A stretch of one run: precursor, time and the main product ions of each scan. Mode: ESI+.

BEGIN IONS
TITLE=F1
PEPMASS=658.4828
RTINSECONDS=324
99.0831 31
117.0911 100
118.0939 9
158.9813 9
174.1234 7
175.1310 36
176.1403 7
192.1270 7
203.1120 8
233.1733 36
291.2209 12
323.1779 7
343.1310 13
347.1590 9
350.2618 7
357.1474 27
357.2271 7
387.0932 7
425.3195 17
465.3416 11
483.3505 10
484.1440 10
498.1658 8
499.1030 8
510.1952 7
511.0941 9
524.3806 11
557.1594 13
616.1841 15
617.1733 8
618.2111 7
636.0942 8
655.2888 10
655.3325 11
656.3513 8
658.4888 25
END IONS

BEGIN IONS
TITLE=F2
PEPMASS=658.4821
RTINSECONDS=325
117.0899 100
118.0929 9
159.1455 9
175.1352 65
176.1376 11
233.1729 39
248.0200 7
251.1938 8
289.1677 8
291.2240 17
299.2021 10
335.1727 8
343.1273 16
344.1479 10
349.1949 10
349.2726 16
357.1438 34
358.1601 13
359.1400 8
425.3030 9
465.3484 17
466.3744 9
498.1454 7
557.1718 12
573.5806 9
613.3331 7
614.2001 9
616.1769 15
625.2487 7
627.0173 10
630.1644 7
638.0713 8
643.0818 7
646.1344 8
655.3264 14
658.4907 12
END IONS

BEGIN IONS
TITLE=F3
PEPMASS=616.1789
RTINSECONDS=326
185.9501 33
190.9746 25
191.9545 26
204.9730 32
205.9610 22
210.9163 35
225.9290 41
227.9269 48
228.9082 24
229.9234 84
243.9413 45
244.9380 25
245.9372 100
246.9187 60
248.9190 33
267.9418 51
269.9350 56
274.9333 28
285.9556 27
287.9486 24
289.9398 55
290.9258 24
291.9389 30
309.9505 39
331.9548 68
332.9383 30
333.9482 24
393.9574 26
413.9789 24
475.9949 37
477.9927 24
528.0182 23
540.0057 32
557.1569 41
559.1649 24
616.1768 100
END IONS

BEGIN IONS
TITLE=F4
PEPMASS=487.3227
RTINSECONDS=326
105.0645 8
111.0211 9
119.0858 7
129.0711 13
131.0870 10
145.1040 15
160.7984 7
171.0080 9
175.0042 10
179.0932 12
226.0405 9
233.1061 7
273.1677 7
277.0045 8
279.0747 9
331.0652 9
343.1263 7
350.1390 7
359.8460 8
383.1554 10
384.1034 7
387.2603 7
405.1771 8
406.1620 8
415.1220 7
423.1779 9
424.1804 7
426.1353 7
427.2323 9
442.2010 11
444.1584 15
445.2696 10
470.7799 8
484.2574 9
485.1654 9
487.3206 100
END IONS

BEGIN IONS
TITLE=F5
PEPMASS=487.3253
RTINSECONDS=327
118.0418 7
121.0664 7
150.9854 8
157.0306 6
158.9639 8
173.1389 8
175.1484 6
186.0113 7
209.9958 8
215.1829 11
247.1698 12
263.0527 6
311.2157 6
341.2368 8
342.3186 8
345.0260 7
345.0638 7
351.1528 6
355.0703 6
357.1513 14
367.2108 6
404.1462 8
413.2476 9
419.1813 12
420.1798 9
426.1437 13
427.2363 6
441.2971 6
443.1877 10
449.1570 12
456.0867 8
461.0863 6
461.1969 8
467.1781 8
479.7448 6
487.3260 100
END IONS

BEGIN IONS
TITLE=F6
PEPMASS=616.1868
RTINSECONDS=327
212.9155 56
225.9323 51
229.9200 27
243.9538 35
244.9287 40
245.9350 26
246.9187 76
247.9301 33
248.9100 30
264.8873 25
265.9493 34
266.9259 49
267.9394 54
269.9320 40
271.9348 34
274.9342 48
287.9461 100
290.9305 43
292.9274 45
309.9503 25
327.9582 36
329.9648 33
331.9577 29
342.9500 26
353.9551 43
393.9748 74
398.9719 28
411.9843 40
415.9693 31
475.9996 58
477.9900 34
498.1498 60
499.1573 42
540.0070 66
557.1625 35
616.1794 75
END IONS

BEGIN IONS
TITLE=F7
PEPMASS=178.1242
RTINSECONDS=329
118.0883 6
119.0521 10
154.9343 6
178.1219 100
END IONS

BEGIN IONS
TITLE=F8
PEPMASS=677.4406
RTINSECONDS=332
117.0924 7
137.0637 6
191.0922 6
207.8810 8
221.1332 7
263.1377 7
275.0278 13
335.1490 7
336.2182 5
337.1898 11
349.1871 6
349.7004 14
353.2270 8
357.1466 6
362.9740 6
367.1678 7
462.1557 6
472.1746 5
478.2287 8
501.2433 6
522.6993 6
543.3779 8
546.4573 5
557.2796 7
563.3900 7
572.0389 7
574.1373 5
600.3094 8
611.3626 5
615.0124 5
628.1163 7
641.3482 5
660.4969 6
665.4009 5
674.4967 5
677.4462 100
END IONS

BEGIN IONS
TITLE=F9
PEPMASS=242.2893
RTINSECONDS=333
128.9744 59
139.0730 62
159.9665 69
201.9764 56
203.0887 67
215.0240 100
END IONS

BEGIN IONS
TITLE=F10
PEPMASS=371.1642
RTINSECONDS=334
91.0536 4
95.0855 4
96.0172 4
136.1216 4
155.1478 5
159.0776 6
176.9677 4
185.0287 6
222.9682 5
239.0452 3
254.9269 3
265.2191 5
268.9247 4
281.2497 6
290.0532 4
299.1390 5
299.6992 5
311.2278 3
329.2006 6
333.9514 11
339.0258 7
345.2054 3
346.1608 3
346.2190 3
349.8429 4
352.1319 3
355.1493 5
355.2280 5
357.2441 5
369.1531 4
369.2597 5
369.2858 6
371.1628 100
END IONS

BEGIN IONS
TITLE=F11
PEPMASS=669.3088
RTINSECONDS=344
91.0556 9
133.0896 7
135.0750 8
141.0679 10
160.1247 9
171.1258 10
185.1318 9
186.0221 13
192.9081 11
199.1502 8
200.0751 10
227.1779 14
250.8738 10
283.1833 10
309.1664 8
324.8376 7
325.1093 8
357.1553 9
369.2025 17
379.0114 9
381.2104 7
405.1035 10
413.0163 8
428.2354 9
489.2440 13
505.2698 11
521.1638 9
550.2739 12
585.3147 8
608.3078 8
609.2910 26
610.2873 18
649.6333 8
666.0288 9
667.3303 62
669.3137 100
END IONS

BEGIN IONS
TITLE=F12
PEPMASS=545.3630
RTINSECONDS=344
109.1040 4
120.9612 8
135.0825 4
145.1012 7
161.0068 6
177.1119 11
183.1185 6
185.0212 4
201.0904 5
204.0556 5
218.0516 5
219.2104 4
243.1501 6
285.1054 5
287.9514 4
323.2205 7
333.2666 5
356.3985 5
358.0757 4
389.1648 5
411.2698 6
424.1874 5
463.0577 6
463.9644 3
482.0000 5
486.2106 3
487.1173 4
503.3282 6
504.3127 4
505.3411 5
507.0411 7
525.2310 4
525.4065 5
529.3237 4
543.2621 4
545.3666 100
END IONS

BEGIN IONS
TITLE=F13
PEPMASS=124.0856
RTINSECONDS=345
83.0608 6
107.0624 7
124.0875 100
END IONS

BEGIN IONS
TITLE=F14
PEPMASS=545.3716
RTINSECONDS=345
107.0867 6
136.0722 5
144.0219 4
154.9420 4
156.9508 5
175.1521 4
188.1050 7
258.9996 6
277.2524 5
300.8824 4
371.1666 12
383.1532 5
403.1763 5
416.9714 6
459.2124 4
461.1199 4
479.3210 7
480.9883 4
481.1509 6
481.4412 4
483.1848 4
485.0029 4
485.2059 6
487.3257 3
495.1667 5
499.1537 9
542.3064 4
542.4168 5
545.3680 100
END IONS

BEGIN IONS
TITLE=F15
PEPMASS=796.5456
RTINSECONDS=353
117.0905 5
122.1043 10
124.0809 11
147.1227 5
157.1008 6
169.1277 6
227.1777 6
243.1517 5
245.2262 5
295.1758 7
337.2464 7
364.9927 6
385.1841 5
392.3344 5
393.0833 5
412.9735 5
419.1764 5
463.2774 6
489.0924 5
494.0537 5
534.1352 7
564.3903 8
575.2868 5
582.3016 7
680.4654 5
695.1360 5
754.9839 13
778.4883 7
790.4819 6
792.1653 8
792.4362 6
793.0245 5
793.4280 9
794.5999 5
794.9500 5
796.5482 100
END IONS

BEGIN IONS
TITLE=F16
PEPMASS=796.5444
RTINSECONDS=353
79.0539 3
95.0487 4
145.0069 3
212.1056 3
222.1505 3
234.0668 4
299.2047 3
321.1509 3
327.6893 3
371.1682 7
419.2320 3
433.2200 3
446.6746 4
447.3074 3
457.1929 3
517.3343 3
555.3519 3
563.3096 3
587.0568 3
609.2995 3
618.2482 3
710.1797 6
729.7155 3
731.3190 3
732.0332 3
738.3637 3
745.8075 4
749.0440 4
757.9541 3
762.2848 4
786.9669 4
792.5913 3
792.8010 3
793.0401 4
793.5757 3
796.5480 100
END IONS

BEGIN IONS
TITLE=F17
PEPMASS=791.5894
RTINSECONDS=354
117.0909 78
131.0722 59
140.0706 32
160.9693 36
199.0993 24
205.1708 24
221.0238 26
221.0678 31
232.0666 30
256.0714 29
297.1586 26
317.2435 43
346.1905 24
355.2272 27
365.1440 68
371.1566 24
381.6527 36
384.1978 37
387.1720 28
393.3193 31
427.3131 31
433.2735 33
454.3353 24
478.1931 24
567.2437 26
617.3541 24
657.3669 29
709.4586 24
728.4361 24
729.9517 30
750.4068 37
753.0200 26
773.3065 26
773.5670 26
788.7443 27
791.5862 100
END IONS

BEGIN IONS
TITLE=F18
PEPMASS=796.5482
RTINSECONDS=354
179.0156 2
241.0880 2
335.1721 3
339.8698 3
371.1645 6
385.1805 6
392.4687 2
401.2657 2
408.7092 3
420.3134 3
435.2339 2
437.2067 2
441.2832 4
443.1916 6
445.1207 4
473.2815 2
515.1926 3
533.1577 2
547.0909 3
564.3312 3
582.2316 2
616.2837 2
645.2827 4
649.6700 2
710.3575 2
735.3704 4
741.0532 2
747.2657 3
750.9478 2
780.1380 2
783.9890 3
787.7054 3
793.4178 2
793.4772 5
793.9688 2
796.5471 100
END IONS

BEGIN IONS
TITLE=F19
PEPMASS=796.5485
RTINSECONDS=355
89.0617 2
115.0742 3
165.1159 3
174.0448 3
179.1038 2
186.0635 3
196.9806 2
270.9592 2
300.9438 2
368.3908 3
389.2445 2
412.2472 3
475.2304 2
476.2463 2
483.2997 3
494.8673 2
577.7706 3
602.2260 2
606.4619 2
667.1731 2
677.1870 2
677.3241 2
715.2741 2
725.3929 2
735.3274 3
755.5095 2
776.5541 2
780.0789 2
789.1718 3
792.5416 4
793.4008 4
793.9397 2
794.1395 2
794.5806 2
794.9542 3
796.5488 100
END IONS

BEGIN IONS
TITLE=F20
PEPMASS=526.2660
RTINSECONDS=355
109.1002 9
121.1052 9
122.1041 11
123.1198 9
133.0983 20
137.1306 14
141.1653 11
153.0629 17
159.1214 11
192.1112 9
203.1754 19
204.1717 11
221.1908 8
285.1874 19
302.0082 8
312.2049 10
343.0620 9
345.2100 24
349.2341 9
364.1980 16
403.2452 9
405.2263 51
405.2642 11
406.2317 17
407.2312 9
419.2077 9
439.7603 9
461.1526 11
464.2649 10
465.2450 100
466.2479 31
467.2374 12
523.2798 30
524.2461 12
524.2886 12
526.2730 78
END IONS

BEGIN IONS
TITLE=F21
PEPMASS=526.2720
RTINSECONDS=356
86.9667 5
109.1127 8
120.0912 5
121.1009 9
147.1154 12
148.1191 11
150.1521 5
171.1089 6
177.1111 12
191.1130 7
197.0391 7
203.1785 20
204.1861 5
212.0889 5
221.1927 6
229.1228 5
229.1944 5
285.1855 6
289.2120 5
323.2084 7
345.2010 20
346.2038 8
360.1693 6
390.2745 7
404.2489 7
405.2235 59
406.2259 10
411.1654 6
420.1921 6
464.2664 5
465.2532 62
466.2459 18
502.1920 5
523.2864 20
524.2812 16
526.2732 100
END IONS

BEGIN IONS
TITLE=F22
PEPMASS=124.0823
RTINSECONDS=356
83.0596 100
END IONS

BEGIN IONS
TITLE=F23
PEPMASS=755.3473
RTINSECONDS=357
133.0873 7
142.9465 7
143.0875 11
156.0923 8
167.0902 6
176.9306 8
212.1472 6
238.1623 7
253.1893 11
333.2374 7
349.2081 6
362.9092 9
372.1429 6
374.2401 9
389.2186 6
395.2101 6
444.7306 9
449.0474 6
455.2448 8
517.3232 6
576.2869 6
582.0872 6
635.2981 9
687.3684 8
693.3423 8
695.3298 25
695.4332 6
696.3463 8
697.3341 7
714.4690 6
751.3928 12
752.3642 8
752.4026 13
753.3622 25
753.4938 100
755.3476 92
END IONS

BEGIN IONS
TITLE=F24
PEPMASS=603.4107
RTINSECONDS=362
96.0866 8
105.0689 11
119.0829 8
133.0850 25
135.1187 7
138.1389 10
140.0703 10
144.0912 7
155.1024 15
168.1086 11
173.1286 11
206.9111 7
229.1986 6
234.1701 11
255.2100 6
287.2437 8
289.2124 9
292.2751 7
318.1998 8
327.2025 7
351.1280 7
379.2603 22
388.1805 7
407.2784 9
410.2649 8
463.7886 9
470.2859 9
481.2793 7
529.2988 19
547.2951 9
554.3979 15
556.3620 8
582.8181 9
601.3242 16
601.3853 7
603.4114 100
END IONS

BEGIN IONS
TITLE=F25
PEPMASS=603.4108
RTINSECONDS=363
109.1100 10
117.0689 14
124.0804 12
136.0759 9
146.1080 10
149.1407 12
159.1204 9
170.0856 8
172.1140 6
188.1035 8
218.0988 6
219.1211 7
229.1992 13
277.8899 6
291.2143 6
341.3053 7
344.7453 8
348.2542 7
407.2779 10
409.2696 7
421.2460 6
469.2903 7
499.2132 8
514.6247 9
529.2955 9
541.3165 12
542.0235 7
546.1866 10
557.7066 7
560.0148 6
571.3136 6
577.2535 8
583.3790 8
591.8865 8
601.3942 9
603.4077 100
END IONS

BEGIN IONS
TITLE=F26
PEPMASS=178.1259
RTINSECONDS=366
119.0510 16
121.0991 6
134.0760 11
137.0661 6
140.9975 7
155.9133 6
178.1236 100
END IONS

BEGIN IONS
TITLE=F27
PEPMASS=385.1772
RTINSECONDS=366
89.0573 5
109.0992 5
110.0553 6
133.0688 8
133.0928 8
143.0827 5
149.0984 5
167.0645 7
194.1068 5
219.0831 5
228.9110 6
232.1770 5
240.8778 5
249.1809 5
275.2762 4
308.2996 5
360.2286 4
368.8496 5
383.2304 18
383.2907 7
383.4467 5
385.1752 100
END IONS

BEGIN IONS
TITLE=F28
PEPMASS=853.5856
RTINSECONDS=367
89.0623 11
126.0206 4
168.0766 4
176.1345 7
188.1138 4
204.0892 6
217.1379 5
229.1920 8
238.1637 4
282.0139 5
309.2238 4
318.0182 4
341.8597 5
382.1940 6
442.3626 4
554.5724 6
601.3093 5
635.9556 4
652.0515 5
657.0773 7
662.0395 5
695.4543 4
730.3702 5
733.3809 5
764.0163 7
766.5403 4
773.1064 5
784.3593 5
793.3487 9
814.4924 4
823.4825 7
849.6099 8
850.6086 6
851.1873 5
851.3987 6
853.5919 100
END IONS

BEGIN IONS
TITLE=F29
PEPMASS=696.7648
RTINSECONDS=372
117.0909 29
133.0842 29
135.1063 33
177.1101 46
187.1176 17
190.1205 18
209.1205 28
221.1343 35
247.2052 41
283.1656 17
294.8268 17
311.7458 19
333.2126 17
385.1732 17
458.2559 16
459.3121 16
577.2905 39
577.6998 20
635.3380 28
637.3190 100
638.3058 17
638.3565 24
676.0782 17
689.4445 20
691.0892 27
693.7892 17
694.7741 70
695.0945 76
696.7703 89
END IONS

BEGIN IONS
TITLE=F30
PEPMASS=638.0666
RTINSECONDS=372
80.0549 53
85.1014 63
87.0437 47
89.0625 69
93.8681 40
117.0900 40
119.0619 32
122.0672 31
133.0868 100
134.0884 31
144.0773 50
177.1138 81
199.1255 53
203.1232 36
221.1434 30
240.1105 31
248.2096 41
253.1528 35
265.1666 35
320.1860 33
333.2195 48
352.7464 31
354.2282 30
355.2267 38
355.7277 34
407.2135 71
451.2249 36
455.2565 37
495.2654 31
565.8173 33
623.2938 34
631.1161 43
632.0544 31
632.3980 45
636.4025 38
END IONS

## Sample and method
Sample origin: Homo sapiens
Acquired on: maXis impact HD
Method: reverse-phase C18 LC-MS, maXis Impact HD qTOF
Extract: 90% ethanol-water
Material: stool (fecal swab)
Study: American Gut Phase 1 - Metabolomics
Accession: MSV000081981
